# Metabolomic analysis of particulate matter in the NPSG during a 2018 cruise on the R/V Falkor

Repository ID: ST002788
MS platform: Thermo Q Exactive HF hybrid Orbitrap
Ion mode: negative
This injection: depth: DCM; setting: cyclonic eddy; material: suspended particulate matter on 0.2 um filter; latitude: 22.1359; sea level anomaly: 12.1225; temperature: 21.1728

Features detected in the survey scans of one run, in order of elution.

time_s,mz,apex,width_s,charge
734,216.089,9.5e4,5,-
735,65.013,7.4e5,4,-
735,68.013,6.6e5,6,-
735,82.029,6.5e5,4,-
735,92.024,6.5e5,4,-
735,148.051,6.4e5,4,-
735,131.035,6.3e5,4,-
735,136.051,6.1e5,5,-
735,122.035,5.5e5,4,-
735,82.040,5.3e5,4,-
735,163.062,4.7e5,4,-
735,121.051,4.6e5,4,-
735,65.997,4.6e5,5,-
735,171.067,4.6e5,5,-
735,130.040,4.3e5,4,-
735,157.051,4.2e5,5,-
735,134.035,4.2e5,4,-
735,124.051,4.1e5,5,-
735,81.045,4.1e5,5,-
735,150.066,3.9e5,4,-
735,110.035,3.9e5,6,-
735,86.024,3.9e5,6,-
735,120.056,3.7e5,8,-
735,105.045,3.6e5,4,-
735,123.055,3.5e5,4,-
735,95.024,3.3e5,4,-
735,175.062,3.3e5,4,-
735,107.024,3.3e5,4,-
735,186.078,3.2e5,5,-
735,133.051,3.2e5,5,-
735,108.019,3.1e5,8,-
735,162.066,3.0e5,5,-
735,98.024,2.9e5,5,-
735,99.019,2.6e5,6,-
735,177.077,2.6e5,7,-
735,173.082,2.6e5,7,-
735,198.078,2.2e5,7,-
735,93.008,2.2e5,5,-
735,97.040,2.2e5,4,-
735,137.035,1.8e5,4,-
735,114.019,1.7e5,53,-
735,111.019,1.2e5,5,-
735,96.056,1.2e5,14,-
736,149.994,1.4e5,44,-
736,187.097,1.1e5,22,-
736,138.019,9.9e4,14,-
736,184.007,9.1e4,5,-
737,60.870,6.1e5,6,-
737,113.060,9.4e4,14,-
737,60.957,2.5e5,25,-
737,60.974,2.3e5,12,-
737,129.091,1.9e5,33,-
737,61.009,1.9e5,8,-
738,129.055,3.7e5,197,-
738,64.000,1.1e5,7,-
738,127.896,9.1e4,5,-
739,117.003,1.1e5,27,-
740,133.013,3.5e5,14,-
740,102.988,2.9e5,153,-
740,133.040,1.1e5,6,-
741,65.013,4.8e5,7,-
741,114.935,3.2e5,78,-
741,130.040,3.1e5,10,-
741,61.027,2.4e5,27,-
741,94.963,1.6e5,35,-
741,96.008,1.3e5,22,-
741,207.953,1.1e5,22,-
742,116.933,1.6e5,83,-
742,135.982,1.1e5,15,-
743,150.950,1.1e5,26,-
743,184.007,9.2e4,7,-
744,66.009,4.1e5,11,-
744,107.024,3.4e5,10,-
744,187.062,2.1e5,16,-
744,149.046,1.8e5,15,-
744,144.056,1.8e5,6,-
744,137.035,1.4e5,10,-
745,122.035,4.4e5,7,-
745,131.035,4.3e5,5,-
746,82.029,5.7e5,8,-
746,148.051,5.6e5,8,-
746,163.062,3.7e5,9,-
746,214.071,2.9e5,39,-
746,189.077,2.3e5,14,-
746,138.066,2.2e5,9,-
746,108.936,1.3e5,25,-
747,219.175,2.1e5,71,-
748,227.419,1.8e5,34,-
748,289.130,1.4e5,30,-
748,157.086,1.2e5,18,-
748,128.034,1.0e5,4,-
748,245.103,1.0e5,15,-
749,115.075,4.5e5,54,-
750,134.981,7.3e5,148,-
750,61.007,1.3e5,11,-
751,219.087,9.1e4,14,-
752,80.011,6.9e5,5,-
752,61.016,6.3e5,7,-
752,60.967,6.1e5,5,-
752,180.958,4.2e5,6,-
